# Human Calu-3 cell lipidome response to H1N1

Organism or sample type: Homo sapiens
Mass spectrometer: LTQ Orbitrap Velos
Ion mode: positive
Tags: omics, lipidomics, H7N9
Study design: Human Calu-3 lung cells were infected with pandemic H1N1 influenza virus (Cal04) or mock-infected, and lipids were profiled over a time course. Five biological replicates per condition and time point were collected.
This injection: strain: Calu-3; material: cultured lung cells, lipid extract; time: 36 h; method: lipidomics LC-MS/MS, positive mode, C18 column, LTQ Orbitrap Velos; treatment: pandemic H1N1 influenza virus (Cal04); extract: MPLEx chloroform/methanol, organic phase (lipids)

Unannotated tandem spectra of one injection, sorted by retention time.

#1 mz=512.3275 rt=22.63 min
106.0053 6
407.3002 30
425.3133 14
494.3563 100
495.3807 22
503.7444 9

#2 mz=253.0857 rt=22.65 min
95.0844 10
97.0998 8
105.0321 6
108.9250 44
109.0996 11
116.9664 31
123.1154 9
126.9352 10
132.9614 18
135.1143 4
137.1301 5
150.9535 16
168.9814 100
192.9994 15
195.0332 34
196.1665 5
197.1138 5
207.2058 4
211.0273 14
217.1914 5
229.9198 41
235.1628 8
235.2003 6
235.2397 5
239.9153 12

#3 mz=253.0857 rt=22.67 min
59.0863 22
97.1284 7
123.0339 8
147.1433 6
151.1648 5
153.1314 5
169.1619 9
171.0951 4
174.9805 9
179.2214 6
183.1596 7
193.0113 52
195.0246 86
197.1822 11
207.2018 11
211.0169 85
217.2655 18
225.2403 7
235.2744 100
236.2159 6

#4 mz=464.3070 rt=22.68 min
155.0083 4
292.2958 100
310.3061 50
390.2717 14
446.2965 24
464.3063 26

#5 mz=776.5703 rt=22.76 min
184.0269 13
251.1090 5
271.0552 5
283.0603 4
425.3486 6
462.5482 4
471.3772 7
479.3607 6
488.9955 6
496.3569 6
558.3619 11
591.6534 68
614.3619 10
631.6251 4
638.6359 5
648.7009 6
676.2612 9
678.5592 11
679.5006 6
687.5383 4
691.4034 12
704.5065 14
713.4821 5
715.0708 5
716.3433 19
718.4580 10
730.5413 7
732.5547 14
744.8687 5
746.5979 5
749.5679 7
757.0624 6
758.0762 100
759.3448 20
760.0306 5
762.6001 14

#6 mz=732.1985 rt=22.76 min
135.0785 16
149.0939 8
163.1457 6
165.0885 7
181.1195 6
184.0704 100
191.1400 80
223.1293 12

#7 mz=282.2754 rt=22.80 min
121.0107 5
135.1035 4
151.1335 5
165.2094 6
195.1216 6
222.1179 8
224.1701 7
236.1252 9
239.0974 4
240.2638 8
247.2943 40
252.2975 11
254.2327 6
264.1692 53
265.1547 100

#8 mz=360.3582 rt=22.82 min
119.0840 79
240.2650 22
242.2806 3
360.3576 100

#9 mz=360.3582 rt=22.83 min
119.0421 55
240.2621 100
342.2457 6
343.2158 4

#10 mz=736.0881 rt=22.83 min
99.0428 18
99.0791 14
109.0633 36
127.0735 100
155.0680 16
173.0784 8
184.0705 42
185.0740 6
617.0291 11
673.0545 100

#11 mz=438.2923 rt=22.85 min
266.2804 100
284.2907 41
364.2562 11
420.2815 18
438.2914 17

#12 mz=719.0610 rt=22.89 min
99.0428 25
99.0793 13
109.0634 54
127.0736 87
155.0680 6
184.0706 100
617.0304 22
673.0550 28

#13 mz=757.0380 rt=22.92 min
146.9797 7
184.0706 100
215.1244 4
311.2900 19
489.3465 18
551.4871 4
565.2669 6
566.2683 10
613.3406 14
757.0366 32

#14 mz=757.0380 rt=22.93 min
184.0545 45
311.2357 17
394.4491 16
479.3304 13
488.1197 9
500.4342 10
507.0238 10
523.3654 10
546.5023 9
550.3290 10
635.6093 15
639.7652 22
645.3693 10
654.1248 11
658.3784 13
659.6667 12
669.3979 9
670.5560 10
671.2991 35
672.4971 67
694.4797 17
695.2264 12
697.5093 38
698.6753 58
700.5854 10
712.3236 20
713.4022 18
720.5538 9
721.2770 19
724.6700 17
725.6362 10
731.6849 16
734.5507 12
738.3444 100
739.4139 67
740.6249 14

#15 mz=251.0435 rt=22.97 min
117.1523 13
123.0566 11
137.1088 7
149.0275 7
158.9186 5
163.1330 12
174.9898 33
191.1290 9
193.0822 13
205.1927 13
209.2080 14
215.2206 11
223.2194 7
233.1898 100
234.0904 5

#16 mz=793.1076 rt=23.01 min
184.2180 17
208.8955 28
229.2822 16
299.1239 30
326.0658 14
334.1911 21
379.2908 15
421.3138 21
479.3820 19
514.2332 13
540.1854 21
571.3602 14
575.3403 16
593.3788 20
606.4927 26
662.9745 15
665.5568 16
673.4061 20
683.6433 23
690.3647 13
694.3965 20
705.4869 84
706.4427 60
730.2250 25
731.9552 16
732.6584 41
733.2858 25
734.5795 33
737.9154 19
744.5660 32
748.1289 67
749.4198 73
760.4213 31
764.3801 26
774.5786 54
775.6122 100

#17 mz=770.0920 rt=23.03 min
183.9722 7
207.9191 5
265.0912 13
311.1921 6
344.1017 9
447.3747 11
489.3071 5
520.2676 5
546.3890 12
552.2894 8
562.2051 5
563.7268 13
564.4042 16
569.5336 5
580.2361 27
596.0976 8
608.2596 8
610.3904 5
629.6946 5
648.5553 11
650.3219 10
659.6611 12
667.3535 15
670.7209 7
685.1254 10
694.3896 5
710.6348 100
711.5818 58
712.3788 29
722.3348 5
727.5367 7
731.8868 10
737.5081 8
751.5125 15
752.5337 14
755.7023 7

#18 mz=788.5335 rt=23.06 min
184.0464 69
473.7733 12
480.3495 14
489.3249 7
532.2887 28
533.2554 23
549.1614 7
550.5779 9
570.2884 8
586.5334 8
591.6172 8
603.5731 100
628.5865 6
643.4628 7
646.9403 13
662.3792 6
673.4597 17
685.2694 20
686.5331 8
690.5059 27
691.6934 7
695.2920 9
697.2997 6
700.8114 8
702.9664 9
703.6261 9
709.2103 8
710.5726 8
728.1890 17
738.3361 7
745.1932 28
758.5552 16
770.4644 41
771.6412 41
772.5751 6
783.2155 24

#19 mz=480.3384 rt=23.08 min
104.0927 6
181.0322 7
184.0685 2
185.1307 1
240.1510 8
279.1736 1
281.0764 1
339.2137 13
371.9049 1
407.4922 1
417.2032 2
420.0827 3
421.9480 2
435.2373 2
436.1988 1
437.1152 2
438.2562 1
444.4765 1
454.2404 1
461.3498 2
462.3159 20
463.3257 9
464.3817 1
470.8635 1
471.7651 2
473.5514 1
480.3325 100

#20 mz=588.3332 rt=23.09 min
152.0046 31
219.1711 24
241.1528 8
370.1688 54
588.3324 100

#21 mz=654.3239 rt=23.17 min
598.2627 12
636.4470 5
637.4178 100

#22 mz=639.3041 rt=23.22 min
337.0188 6
338.0219 6
339.0242 4
393.0807 7
394.0841 12
395.0859 10
471.1166 5
526.1753 19
527.1782 40
582.2374 23
583.2400 100
639.3021 10

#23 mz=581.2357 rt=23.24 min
219.1718 3
239.0441 3
337.0200 11
393.0823 24
394.0858 4
469.1125 10
525.1738 64
526.1773 17
581.2363 100

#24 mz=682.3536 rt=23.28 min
525.1725 16
581.2343 100
637.2960 49

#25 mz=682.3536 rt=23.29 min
632.4896 5
637.3462 100

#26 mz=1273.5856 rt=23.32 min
525.1388 11
581.2306 42
637.2791 100

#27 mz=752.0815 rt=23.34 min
115.0739 51
125.0581 5
143.0682 100
171.0627 24
526.1593 4
581.2168 4
647.0394 9

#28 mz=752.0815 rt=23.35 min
171.0593 5
529.5959 7
564.4913 4
733.5459 8
735.1622 100

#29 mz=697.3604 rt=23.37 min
481.2207 21
511.1534 19
584.2675 10
609.7202 88
637.2238 30
641.2258 48
659.2341 45
661.3340 79
679.5995 62
680.9755 100

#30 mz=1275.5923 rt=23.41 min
525.2283 12
526.2134 20
581.3382 34
582.2698 32
583.2911 19
637.4075 58
638.3092 100
639.3728 61
